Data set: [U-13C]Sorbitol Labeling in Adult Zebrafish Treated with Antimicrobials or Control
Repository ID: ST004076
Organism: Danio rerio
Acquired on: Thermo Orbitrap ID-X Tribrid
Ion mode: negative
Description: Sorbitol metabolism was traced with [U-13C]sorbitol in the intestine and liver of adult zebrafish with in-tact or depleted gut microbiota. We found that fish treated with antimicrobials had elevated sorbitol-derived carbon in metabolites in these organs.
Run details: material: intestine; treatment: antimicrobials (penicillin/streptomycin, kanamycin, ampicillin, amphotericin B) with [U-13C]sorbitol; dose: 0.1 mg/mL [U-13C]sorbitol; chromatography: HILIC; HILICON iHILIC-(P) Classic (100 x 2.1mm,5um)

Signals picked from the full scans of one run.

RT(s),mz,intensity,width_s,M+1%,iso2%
125,80.917,6.2e3,6,-,-
125,438.299,4.6e3,3,-,-
126,283.264,9.8e4,27,-,-
126,265.148,4.0e4,20,-,-
126,256.236,2.7e4,23,-,-
126,531.351,2.2e4,5,-,-
126,352.213,1.2e4,6,-,-
126,789.526,9.1e3,8,-,-
126,530.910,9.0e3,14,60,-
126,161.045,7.8e3,3,-,-
126,772.528,7.3e3,8,-,-
126,749.531,7.1e3,12,-,-
126,546.282,7.1e3,5,-,-
126,236.105,7.0e3,8,-,-
126,531.694,6.0e3,8,-,-
126,341.270,5.7e3,11,-,-
126,183.992,5.4e3,14,-,-
126,78.919,4.9e3,11,-,-
126,232.979,4.4e3,6,-,-
126,134.865,4.3e3,10,-,-
126,126.905,3.5e3,3,-,-
126,531.337,4.8e4,12,-,-
126,548.298,1.8e4,15,-,-
126,155.005,1.2e4,5,-,-
126,117.019,1.0e4,6,-,-
126,253.217,9.6e3,24,-,-
126,533.330,8.4e3,7,-,-
126,201.076,8.4e3,5,-,-
126,531.079,6.9e3,16,-,-
126,885.549,6.7e3,12,-,-
126,172.106,5.6e3,11,-,-
126,435.252,5.4e3,4,-,-
126,177.040,5.3e3,3,-,-
126,158.911,4.5e3,6,-,-
126,746.512,3.2e4,13,63,-
126,790.538,2.8e4,12,-,-
126,159.066,2.4e4,16,-,-
126,121.029,1.3e4,15,-,-
126,87.003,1.0e4,3,-,-
126,139.007,6.7e3,9,-,-
126,482.316,6.1e3,6,-,-
126,160.077,3.8e3,12,-,-
126,194.046,3.6e3,6,-,-
127,123.022,5.6e3,5,-,-
127,201.149,4.8e3,10,-,-
127,111.009,3.7e3,5,-,-
127,325.184,6.8e4,20,-,-
127,151.043,6.0e4,9,-,-
127,294.179,2.1e4,19,14,-
127,211.061,2.0e4,10,-,-
127,173.424,1.9e4,12,-,-
127,532.340,1.5e4,15,-,-
127,788.522,1.5e4,8,-,-
127,147.030,1.3e4,8,-,-
127,765.526,1.0e4,10,-,-
127,462.299,9.5e3,18,-,-
127,110.025,5.0e3,5,-,-
127,531.820,4.9e3,6,-,-
127,152.072,4.3e3,3,-,-
127,128.010,4.0e3,4,-,-
127,498.310,4.0e3,4,-,-
127,242.148,3.6e3,9,-,-
128,182.988,1.3e5,15,-,-
128,248.973,4.3e4,22,-,-
128,143.035,4.2e4,21,-,-
128,762.507,4.0e4,12,50,-
128,147.030,1.6e4,13,-,-
128,722.512,1.4e4,11,-,-
128,167.071,1.3e4,11,-,-
128,83.025,1.2e4,22,-,-
128,531.216,6.8e3,5,-,-
128,531.388,5.9e3,7,-,-
128,543.301,5.1e3,3,-,-
128,341.160,4.7e3,3,-,-
128,127.015,4.4e3,11,-,-
128,158.082,4.3e3,8,-,-
128,255.087,4.1e3,13,-,-
128,152.043,4.0e3,4,-,-
128,172.901,3.9e3,4,-,-
128,146.046,3.9e3,10,-,-
128,313.238,3.7e3,4,-,-
128,173.009,3.6e3,4,-,-
128,199.170,1.3e4,14,-,-
128,531.364,1.1e4,9,-,-
128,786.507,1.1e4,8,46,-
128,298.156,7.3e3,6,-,-
128,313.165,6.7e3,9,-,-
128,118.918,6.0e3,15,-,-
128,221.154,4.7e3,13,-,-
128,288.156,4.3e3,10,-,-
129,119.037,3.0e4,14,-,-
129,156.991,2.7e4,43,-,-
129,193.108,1.6e4,17,-,-
129,748.528,1.4e4,5,-,-
129,155.071,1.4e4,12,-,-
129,141.019,1.1e4,7,-,-
129,116.035,7.8e3,5,-,-
129,518.288,7.3e3,8,-,-
129,482.316,5.2e3,9,-,-
129,188.101,4.0e3,5,-,-
